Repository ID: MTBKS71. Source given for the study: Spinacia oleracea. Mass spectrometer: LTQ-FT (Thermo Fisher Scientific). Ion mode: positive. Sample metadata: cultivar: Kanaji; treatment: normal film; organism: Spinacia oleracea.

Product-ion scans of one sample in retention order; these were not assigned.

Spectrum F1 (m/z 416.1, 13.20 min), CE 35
150.1:84.47 168.1:100.00

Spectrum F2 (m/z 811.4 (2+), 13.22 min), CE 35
308.2:4.39 666.1:23.11 666.9:4.75 679.8:43.48 680.5:45.56 722.3:7.24 723.0:15.36 727.7:6.26 736.5:100.00 737.4:21.51 788.1:17.98 793.1:7.01 794.0:4.77 994.4:6.59 1065.4:10.13 1066.4:7.15 1164.5:20.73 1165.5:15.60 1166.4:4.35 1221.5:11.43 1222.5:9.67

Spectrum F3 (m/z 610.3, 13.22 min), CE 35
195.1:16.61 236.2:9.38 365.2:14.92 366.3:4.31 368.2:10.25 397.2:94.43 398.3:24.66 436.1:13.09 448.1:100.00 449.2:22.50 577.2:23.78 578.3:9.25

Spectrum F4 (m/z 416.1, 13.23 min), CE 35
150.1:82.76 168.1:100.00

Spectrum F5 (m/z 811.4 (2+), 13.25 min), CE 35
666.1:26.10 666.9:6.52 679.8:34.79 680.5:55.18 722.7:18.33 723.4:5.72 727.6:6.90 728.4:4.70 736.6:100.00 737.5:32.91 787.9:5.04 788.5:17.00 793.1:8.80 793.9:5.98 994.4:5.32 995.4:5.32 1065.5:9.44 1066.5:9.45 1164.4:19.84 1165.5:23.78 1166.5:6.59 1221.5:10.86 1222.4:12.88 1223.5:4.43

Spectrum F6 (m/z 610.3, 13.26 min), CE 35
195.2:17.52 236.2:8.50 365.2:13.79 366.2:4.57 368.2:9.89 397.2:100.00 398.2:22.34 436.1:13.32 448.2:99.27 449.2:22.14 577.2:24.18 578.2:8.40

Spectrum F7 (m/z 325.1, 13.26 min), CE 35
145.1:100.00 163.1:11.41 268.1:19.27 269.2:4.82

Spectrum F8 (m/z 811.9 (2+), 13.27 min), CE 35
666.4:28.20 680.2:69.68 681.0:26.78 722.8:18.75 723.5:9.40 727.8:5.45 728.5:4.81 736.8:100.00 737.5:38.99 788.3:13.28 789.0:13.02 793.6:10.07 1065.4:5.33 1066.4:9.58 1164.5:10.80 1165.5:25.24 1166.5:10.16 1221.6:6.53 1222.5:11.49 1223.5:5.15

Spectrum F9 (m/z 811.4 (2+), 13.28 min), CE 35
666.1:22.90 666.9:4.38 680.0:66.41 680.8:12.33 722.3:6.26 722.9:11.70 723.5:4.39 727.9:4.08 736.6:100.00 737.5:17.19 787.7:5.85 788.5:12.27 793.1:8.04 1065.4:8.46 1066.5:6.57 1164.5:15.21 1165.5:14.10 1166.5:4.66 1221.4:7.07 1222.5:9.42

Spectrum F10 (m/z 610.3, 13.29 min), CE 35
195.1:16.21 236.1:10.93 365.2:15.37 368.2:10.43 397.2:95.31 398.2:21.53 436.1:12.15 448.1:100.00 449.2:21.88 577.2:22.20 578.3:8.29

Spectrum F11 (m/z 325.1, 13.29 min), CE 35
145.1:100.00 163.1:10.00 268.2:25.22 269.2:5.39

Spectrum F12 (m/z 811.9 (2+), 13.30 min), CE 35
666.3:20.37 667.0:9.94 680.3:63.04 681.0:22.83 722.5:4.89 723.1:18.63 727.8:4.25 728.5:6.09 736.8:100.00 737.5:36.01 788.5:19.87 793.4:5.13 794.0:6.79 995.4:6.34 1065.4:4.85 1066.4:9.22 1164.4:11.25 1165.4:25.85 1166.4:8.64 1222.5:15.61 1223.5:5.46

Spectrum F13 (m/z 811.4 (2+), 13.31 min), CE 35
308.2:4.23 666.2:21.77 666.9:5.19 679.7:28.37 680.4:43.63 681.0:12.23 722.7:22.50 723.4:5.80 736.7:100.00 737.4:21.35 788.1:17.98 793.4:7.59 995.5:4.58 1065.4:9.54 1066.4:6.39 1164.5:14.33 1165.5:15.16 1166.5:4.99 1221.4:10.79 1222.4:8.94

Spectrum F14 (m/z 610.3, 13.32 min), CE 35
195.1:18.86 236.2:10.31 365.2:15.08 366.3:4.81 368.2:10.56 397.2:97.02 398.3:25.10 436.1:14.60 448.2:100.00 449.3:24.23 577.2:22.55 578.3:10.87

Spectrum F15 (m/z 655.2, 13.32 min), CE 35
231.1:5.35 241.1:6.15 348.2:4.78 355.1:13.13 376.1:47.41 409.1:6.28 433.0:5.51 451.0:35.11 505.1:15.77 508.2:5.62 526.0:100.00 562.1:6.35 580.1:72.51 637.2:6.74

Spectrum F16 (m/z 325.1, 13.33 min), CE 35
145.1:100.00 163.1:10.11 268.2:92.82 269.3:26.03

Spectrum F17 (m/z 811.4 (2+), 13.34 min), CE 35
308.2:4.40 666.1:20.18 667.1:6.33 680.1:61.38 680.9:15.39 722.6:16.05 723.4:5.98 736.7:100.00 737.5:23.36 788.5:12.87 793.3:6.38 794.0:4.57 1065.5:6.89 1066.4:5.57 1164.4:15.01 1165.5:19.21 1166.6:4.63 1221.6:10.08 1222.6:8.17

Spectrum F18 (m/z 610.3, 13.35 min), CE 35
195.1:17.07 236.2:9.89 365.2:14.94 366.2:5.03 368.3:10.59 397.3:97.95 398.3:24.23 436.1:12.81 448.2:100.00 449.2:23.91 577.2:20.12 578.3:9.75

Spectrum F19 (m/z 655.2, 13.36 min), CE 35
231.1:5.97 241.0:5.33 280.2:4.23 355.1:13.28 376.0:42.33 409.2:7.15 451.0:31.27 505.1:10.24 526.1:100.00 562.0:5.69 580.1:57.67 637.1:8.56

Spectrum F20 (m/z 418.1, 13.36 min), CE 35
134.2:6.30 152.2:17.85 170.1:30.57 332.1:32.03 338.1:10.30 356.2:50.44 374.1:100.00 400.2:66.46

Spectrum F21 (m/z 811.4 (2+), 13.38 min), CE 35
308.2:5.62 666.1:31.49 680.1:87.94 681.0:15.98 722.6:15.11 723.5:5.62 728.1:6.97 736.4:55.96 737.1:100.00 788.2:18.65 788.8:4.41 793.1:9.44 793.9:4.37 994.4:6.23 1065.4:9.69 1066.4:8.00 1067.6:5.05 1164.5:18.29 1165.5:22.29 1166.5:4.14 1221.5:9.27 1222.5:11.93 1223.6:4.12

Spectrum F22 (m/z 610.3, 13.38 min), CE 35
195.2:15.25 236.3:8.47 365.2:12.40 366.3:5.40 368.1:11.79 397.2:100.00 398.2:24.83 436.1:13.94 448.2:95.90 449.2:22.36 577.2:23.18 578.2:9.41

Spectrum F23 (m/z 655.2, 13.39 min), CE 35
231.1:7.39 241.1:4.57 280.0:4.24 355.1:15.21 376.0:44.92 409.0:7.22 433.2:6.65 451.1:36.01 505.2:10.97 526.0:100.00 562.1:5.50 580.2:67.82 637.1:8.18

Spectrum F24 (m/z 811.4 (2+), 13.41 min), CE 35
666.2:29.88 667.0:9.58 679.8:34.20 680.5:64.84 681.5:4.69 722.7:26.32 723.4:7.59 727.8:8.01 736.4:55.03 737.1:100.00 788.3:25.39 793.4:8.79 794.2:6.04 994.4:6.40 995.4:5.72 1065.3:6.69 1066.4:12.68 1164.6:21.19 1165.5:20.69 1166.5:7.23 1221.5:10.94 1222.6:13.72 1223.5:5.84

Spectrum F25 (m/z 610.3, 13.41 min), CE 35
195.1:15.99 236.2:8.49 365.2:12.98 366.2:5.15 368.2:10.13 397.2:100.00 398.3:21.02 436.2:11.71 448.2:92.63 449.3:20.91 577.2:24.05 578.2:7.71

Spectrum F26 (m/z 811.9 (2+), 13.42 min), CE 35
666.5:28.34 680.2:65.43 681.0:30.20 722.8:21.15 723.6:6.49 727.8:4.76 728.5:5.22 736.8:100.00 737.5:43.04 788.6:22.94 794.0:15.17 995.4:5.40 1065.4:4.96 1066.4:10.57 1164.6:13.77 1165.5:20.86 1166.5:9.39 1221.5:4.10 1222.5:13.62 1223.5:5.15

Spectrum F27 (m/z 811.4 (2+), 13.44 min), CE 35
666.1:23.79 680.0:60.55 680.8:12.90 722.3:8.07 723.0:14.59 736.6:100.00 737.4:17.04 788.1:14.86 793.1:6.67 793.9:5.05 994.4:4.50 1065.4:8.18 1066.5:6.27 1164.4:18.44 1165.5:15.89 1166.5:4.90 1221.5:9.17 1222.5:7.26

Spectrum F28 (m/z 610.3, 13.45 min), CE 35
174.2:4.20 195.1:15.95 236.2:8.34 365.2:10.33 366.2:6.21 368.2:11.63 397.2:91.26 398.3:22.00 436.2:13.15 448.2:100.00 449.3:21.45 577.2:22.27 578.3:8.73

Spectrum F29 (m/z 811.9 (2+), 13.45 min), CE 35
666.2:22.11 667.0:8.91 680.1:59.67 681.0:33.42 723.0:20.19 728.1:8.56 736.8:100.00 737.5:42.82 780.4:4.44 788.5:20.68 793.8:11.88 995.4:5.30 1065.4:5.68 1066.5:10.35 1067.4:4.14 1164.6:12.10 1165.5:22.14 1166.5:11.25 1221.7:5.80 1222.6:9.67 1223.5:8.18

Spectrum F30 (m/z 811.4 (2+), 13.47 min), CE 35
666.1:20.63 667.0:5.13 679.8:35.84 680.5:44.85 722.3:7.06 723.0:11.53 728.0:5.98 736.6:100.00 737.5:20.35 788.1:17.63 788.9:4.37 793.4:7.50 1065.4:9.66 1066.4:7.84 1164.4:16.47 1165.5:16.87 1166.4:4.32 1221.5:9.19 1222.5:8.62
